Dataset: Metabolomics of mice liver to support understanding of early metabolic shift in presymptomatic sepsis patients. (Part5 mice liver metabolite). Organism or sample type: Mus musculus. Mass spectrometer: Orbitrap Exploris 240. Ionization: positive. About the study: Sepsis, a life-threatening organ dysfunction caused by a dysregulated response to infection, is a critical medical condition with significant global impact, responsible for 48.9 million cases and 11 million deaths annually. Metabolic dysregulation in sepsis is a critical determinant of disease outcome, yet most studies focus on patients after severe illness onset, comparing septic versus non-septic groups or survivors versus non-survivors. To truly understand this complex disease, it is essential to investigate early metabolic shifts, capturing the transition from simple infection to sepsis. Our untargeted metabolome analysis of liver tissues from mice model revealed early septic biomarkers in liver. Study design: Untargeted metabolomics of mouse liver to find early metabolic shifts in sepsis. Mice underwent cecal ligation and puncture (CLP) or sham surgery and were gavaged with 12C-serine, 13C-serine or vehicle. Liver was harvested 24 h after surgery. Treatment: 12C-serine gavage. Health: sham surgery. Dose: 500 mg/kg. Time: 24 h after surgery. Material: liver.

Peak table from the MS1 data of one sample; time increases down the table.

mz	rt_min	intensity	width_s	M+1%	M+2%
103.075	11.99	7.7e4	39	-	-
213.185	11.99	7.7e4	12	-	-
631.392	12.00	7.3e4	11	-	-
135.117	12.00	6.8e4	16	-	-
215.126	12.00	6.5e4	9	-	-
533.280	12.01	1.8e5	7	43	-
609.380	12.01	1.0e5	7	-	-
143.070	12.01	7.5e4	10	-	-
598.453	12.02	3.1e5	9	-	-
327.078	12.02	8.5e4	55	-	-
163.075	12.02	8.4e4	35	-	-
98.079	12.02	7.5e4	30	-	-
70.073	12.02	7.4e4	7	-	-
619.527	12.02	6.9e4	9	-	-
277.180	12.03	1.1e5	103	-	-
269.211	12.03	8.8e4	95	-	-
119.085	12.03	8.6e4	16	-	-
319.284	12.03	7.5e4	8	-	-
730.532	12.03	7.5e4	5	-	-
127.075	12.03	6.9e4	18	-	-
109.065	12.03	6.9e4	22	-	-
472.781	12.03	6.9e4	20	-	-
434.853	12.03	6.3e4	5	-	-
190.988	12.05	8.0e4	6	-	-
87.084	12.06	2.2e5	12	-	-
599.456	12.06	1.0e5	8	-	-
177.956	12.06	7.8e4	9	-	-
244.227	12.06	7.1e4	8	-	-
253.142	12.07	8.2e4	107	-	-
139.075	12.07	7.5e4	9	-	-
123.055	12.07	7.5e4	94	-	-
320.920	12.07	6.4e4	7	-	-
193.970	12.07	6.2e4	10	-	-
554.428	12.08	2.9e5	9	-	-
587.868	12.09	6.6e4	5	-	-
229.143	12.09	6.5e4	12	-	-
183.174	12.09	6.0e4	11	-	-
323.916	12.10	8.5e4	47	-	-
369.384	12.10	6.7e4	4	-	-
446.802	12.10	6.1e4	14	-	-
89.964	12.11	6.3e4	3	-	-
388.342	12.12	1.3e5	7	-	-
746.563	12.12	1.1e5	5	-	-
313.177	12.12	7.2e4	16	-	-
129.048	12.12	6.2e4	5	-	-
702.537	12.13	1.2e5	7	-	-
150.112	12.13	6.7e4	9	-	-
196.126	12.13	6.0e4	5	-	-
555.430	12.14	8.0e4	8	-	-
187.133	12.14	7.2e4	3	-	-
415.211	12.14	7.0e4	26	-	-
760.463	12.14	6.4e4	9	-	-
88.022	12.14	6.3e4	9	-	-
510.400	12.15	3.1e5	9	32	-
143.070	12.15	8.5e4	4	-	-
267.195	12.15	8.0e4	35	-	-
267.268	12.17	8.3e4	26	-	-
529.332	12.17	7.5e4	8	-	-
175.036	12.17	6.5e4	32	-	-
294.219	12.18	8.4e4	3	-	-
518.813	12.18	8.0e4	11	-	-
185.154	12.18	7.1e4	16	-	-
469.329	12.18	6.0e4	7	-	-
658.510	12.19	1.9e5	7	42	-
267.230	12.19	9.4e4	14	-	-
730.531	12.19	8.9e4	9	-	-
207.174	12.19	6.1e4	7	-	-
282.204	12.20	6.9e4	6	-	-
469.295	12.21	7.8e4	13	-	-
535.335	12.21	7.7e4	24	-	-
243.195	12.21	7.6e4	19	-	-
127.112	12.21	6.5e4	11	-	-
614.484	12.22	2.3e5	8	-	-
466.374	12.22	2.2e5	9	-	-
344.316	12.22	1.8e5	5	-	-
291.195	12.22	7.3e4	15	-	-
564.359	12.22	6.7e4	22	-	-
328.012	12.22	6.4e4	7	-	-
246.178	12.22	6.4e4	11	-	-
474.416	12.23	8.1e4	28	-	-
431.777	12.23	6.6e4	13	-	-
686.505	12.24	1.5e5	7	-	-
144.983	12.24	7.9e4	86	-	-
143.107	12.24	6.1e4	11	-	-
337.272	12.25	1.2e5	18	-	-
237.185	12.25	8.4e4	28	-	-
67.054	12.25	7.3e4	9	-	-
207.159	12.25	7.2e4	5	-	-
229.143	12.25	7.2e4	8	-	-
615.455	12.25	7.0e4	16	-	-
220.935	12.25	6.8e4	23	-	-
183.174	12.25	6.7e4	14	-	-
88.022	12.25	6.0e4	4	-	-
297.279	12.26	1.8e5	7	-	-
480.374	12.26	1.1e5	34	-	-
481.890	12.26	6.8e4	10	-	-
246.862	12.26	6.7e4	36	-	-
193.970	12.26	6.3e4	5	-	-
570.458	12.28	2.7e5	7	38	-
565.855	12.28	7.4e4	24	-	-
135.102	12.28	7.1e4	16	-	-
135.117	12.28	7.0e4	9	-	-
139.075	12.28	6.6e4	45	-	-
177.956	12.28	6.2e4	6	-	-
503.887	12.29	1.2e5	18	-	-
230.183	12.29	9.2e4	48	-	-
543.842	12.29	8.6e4	5	-	-
197.117	12.29	6.9e4	13	-	-
642.479	12.30	2.0e5	8	31	-
193.122	12.30	7.6e4	9	-	-
526.431	12.31	2.8e5	8	33	-
287.258	12.31	7.1e4	7	-	-
470.812	12.31	6.1e4	7	-	-
309.240	12.32	1.1e5	20	-	-
551.345	12.32	9.1e4	9	-	-
504.389	12.32	8.0e4	9	-	-
601.374	12.32	7.3e4	5	-	-
141.001	12.32	6.7e4	5	-	-
331.889	12.32	6.2e4	9	-	-
495.224	12.33	8.3e4	32	-	-
127.075	12.33	7.4e4	13	-	-
319.284	12.33	7.0e4	10	-	-
380.337	12.33	6.3e4	4	-	-
422.348	12.34	1.2e5	16	-	-
89.964	12.34	7.0e4	20	-	-
337.932	12.34	6.7e4	8	-	-
150.112	12.34	6.3e4	11	-	-
579.362	12.35	8.2e4	6	-	-
119.085	12.35	7.2e4	6	-	-
347.125	12.35	7.1e4	15	-	-
513.322	12.36	9.3e4	43	-	-
434.852	12.36	8.8e4	33	-	-
521.829	12.36	7.9e4	13	-	-
88.022	12.36	7.2e4	24	-	-
479.371	12.37	3.1e5	32	-	-
482.405	12.37	3.0e5	7	31	-
538.538	12.37	6.8e4	12	-	-
279.232	12.37	6.5e4	7	-	-
193.159	12.39	7.1e4	5	-	-
331.284	12.40	4.9e5	9	18	-
438.379	12.40	2.6e5	8	-	-
598.453	12.40	2.4e5	7	49	-
385.379	12.40	1.6e5	7	-	-
369.240	12.40	1.2e5	11	-	-
99.080	12.40	7.4e4	32	-	-
197.117	12.40	7.4e4	20	-	-
207.159	12.40	6.8e4	8	-	-
199.133	12.40	6.7e4	17	-	-
359.243	12.40	6.4e4	13	-	-
313.274	12.41	4.5e5	7	18	-
289.274	12.41	3.1e5	11	-	-
439.379	12.41	2.2e5	26	-	-
361.222	12.41	8.7e4	6	-	-
491.309	12.41	8.3e4	36	-	-
103.050	12.41	7.5e4	11	-	-
306.300	12.41	7.0e4	4	-	-
206.988	12.41	6.5e4	5	-	-
326.147	12.41	6.4e4	9	-	-
257.248	12.41	6.2e4	14	-	-
394.353	12.42	2.1e5	8	-	-
141.001	12.42	6.4e4	11	-	-
445.288	12.42	6.3e4	8	-	-
153.127	12.42	6.3e4	18	-	-
215.126	12.43	6.0e4	7	-	-
427.303	12.44	2.3e5	7	-	-
554.428	12.44	2.3e5	7	41	-
377.326	12.44	1.2e5	6	-	-
111.080	12.44	8.4e4	180	-	-
85.101	12.44	7.6e4	18	-	-
305.247	12.44	7.4e4	4	-	-
333.300	12.45	2.8e5	11	-	-
350.326	12.45	1.6e5	9	-	-
70.073	12.45	7.1e4	61	-	-
129.048	12.45	6.4e4	10	-	-
185.154	12.45	6.0e4	9	-	-
136.990	12.46	6.3e4	19	-	-
348.275	12.48	2.5e5	6	-	-
565.855	12.50	8.0e4	14	-	-
760.464	12.50	6.7e4	11	-	-
313.178	12.50	6.6e4	4	-	-
233.175	12.50	6.4e4	13	-	-
143.070	12.51	7.0e4	28	-	-
114.055	12.51	6.2e4	14	-	-
237.221	12.52	6.3e4	16	-	-
510.400	12.53	2.3e5	8	35	-
423.275	12.53	6.5e4	7	-	-
183.174	12.53	6.2e4	9	-	-
143.107	12.53	6.2e4	15	-	-
535.335	12.54	9.4e4	23	-	-
193.970	12.54	7.5e4	13	-	-
213.185	12.54	6.7e4	4	-	-
181.987	12.54	6.3e4	21	-	-
287.269	12.54	6.0e4	9	-	-
760.578	12.55	9.7e4	9	-	-
297.083	12.55	8.7e4	5	-	-
218.211	12.55	6.2e4	5	-	-
331.889	12.56	7.4e4	21	-	-
564.359	12.56	6.4e4	9	-	-
361.222	12.56	6.2e4	4	-	-
440.869	12.56	6.2e4	11	-	-
